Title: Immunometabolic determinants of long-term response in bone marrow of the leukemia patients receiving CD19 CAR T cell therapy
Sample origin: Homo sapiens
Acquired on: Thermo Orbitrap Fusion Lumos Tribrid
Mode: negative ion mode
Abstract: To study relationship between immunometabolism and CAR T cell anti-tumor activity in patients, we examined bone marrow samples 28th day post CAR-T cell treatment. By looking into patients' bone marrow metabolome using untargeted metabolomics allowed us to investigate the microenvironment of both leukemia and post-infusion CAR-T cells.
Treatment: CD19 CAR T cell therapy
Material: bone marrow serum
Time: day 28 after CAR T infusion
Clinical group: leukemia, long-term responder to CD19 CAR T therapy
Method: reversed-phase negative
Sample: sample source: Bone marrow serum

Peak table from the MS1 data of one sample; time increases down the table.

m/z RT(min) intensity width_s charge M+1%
455.156 8.01 2.0e8 5 1 23
521.133 8.01 8.8e6 5 1 25
508.067 8.01 2.5e6 5 1 43
674.322 8.04 4.8e6 7 1 37
413.164 8.05 3.8e6 4 1 21
501.096 8.10 4.5e6 2 1 28
606.329 8.11 4.5e7 3 1 36
464.302 8.11 3.4e6 3 1 31
628.311 8.11 3.2e6 3 1 36
565.302 8.15 1.8e6 4 1 32
583.313 8.18 3.7e6 2 1 33
613.360 8.18 3.0e6 2 1 33
242.176 8.19 8.0e6 2 1 14
501.096 8.22 3.7e6 3 1 30
353.161 8.23 3.4e8 2 1 20
707.329 8.23 5.1e7 2 1 40
567.318 8.23 2.2e7 4 1 32
177.128 8.23 9.4e6 2 1 13
729.311 8.23 9.3e6 2 1 42
421.148 8.23 9.3e6 4 1 20
453.086 8.23 5.2e6 2 1 27
498.084 8.23 3.0e6 2 1 23
921.486 8.23 2.8e6 2 1 53
760.241 8.23 1.9e6 2 1 57
624.340 8.24 4.1e7 3 1 35
674.322 8.24 1.1e7 5 1 36
544.259 8.24 3.3e6 6 1 31
646.322 8.24 3.1e6 3 1 35
404.213 8.26 2.3e6 2 2 46
279.007 8.26 1.9e6 4 - -
280.061 8.27 2.4e6 2 - -
464.302 8.30 3.9e7 2 1 30
532.289 8.30 2.0e6 2 1 25
448.307 8.32 1.9e8 3 1 30
516.294 8.32 8.1e6 3 1 31
897.621 8.32 7.2e6 2 1 57
548.232 8.32 4.1e6 3 1 38
593.230 8.32 1.5e6 3 1 38
485.101 8.35 8.1e6 2 1 26
246.981 8.35 4.5e6 5 1 4
224.062 8.35 2.5e6 32 2 21
497.276 8.35 2.2e6 3 - -
704.296 8.35 2.1e6 15 1 36
528.264 8.36 1.6e8 5 1 30
239.092 8.36 1.9e7 2 1 13
550.246 8.36 9.9e6 5 1 30
195.103 8.36 2.6e6 2 - -
528.765 8.37 2.8e6 4 1 17
229.145 8.38 2.0e6 2 - -
624.340 8.39 4.0e6 3 1 33
539.250 8.40 4.7e6 3 1 30
264.991 8.42 3.2e6 5 1 5
526.249 8.42 2.7e6 8 1 32
273.080 8.47 1.7e7 5 1 12
296.998 8.47 2.6e6 3 1 7
566.346 8.49 4.9e6 66 - -
627.376 8.49 3.4e6 4 1 43
514.284 8.49 1.5e6 3 1 31
497.276 8.50 2.4e6 3 1 30
581.241 8.51 4.4e6 2 1 42
480.310 8.52 1.7e6 23 - -
116.929 8.54 7.9e6 41 - -
540.331 8.54 6.2e6 56 - -
327.652 8.54 5.8e6 7 2 33
753.407 8.55 5.0e6 3 1 47
656.311 8.55 4.2e6 7 1 42
376.199 8.55 3.3e6 2 2 42
612.217 8.55 2.1e6 5 - -
552.249 8.55 2.1e6 10 - -
618.233 8.55 2.0e6 6 1 30
178.294 8.55 1.8e6 5 - -
339.008 8.55 1.7e6 47 - -
1079.516 8.56 8.9e6 6 1 52
178.298 8.56 4.3e6 5 - -
1049.611 8.56 2.4e6 5 1 44
192.989 8.56 1.8e6 27 - -
803.890 8.57 2.7e6 5 2 94
577.723 8.57 1.7e6 5 2 42
528.264 8.58 1.7e9 6 1 30
550.246 8.58 4.7e7 9 1 29
528.765 8.58 4.1e7 5 1 16
1057.534 8.58 2.1e7 5 1 68
792.899 8.58 1.2e7 4 2 93
448.307 8.58 1.1e7 6 1 32
628.189 8.58 7.6e6 5 1 39
132.066 8.58 2.9e6 6 - -
1074.561 8.58 2.3e6 5 1 46
673.186 8.58 2.3e6 5 1 52
132.069 8.58 1.8e6 6 - -
998.442 8.59 6.7e6 4 1 55
1023.596 8.59 2.5e6 8 1 62
469.172 8.61 2.6e7 3 1 24
207.103 8.61 1.1e7 3 - -
163.113 8.61 7.1e6 2 - -
526.249 8.61 1.8e6 8 1 46
625.359 8.62 1.7e6 2 - -
279.124 8.62 2.8e8 3 1 16
151.040 8.62 2.8e7 3 1 9
107.050 8.62 9.7e6 3 1 10
379.049 8.62 4.3e6 2 - -
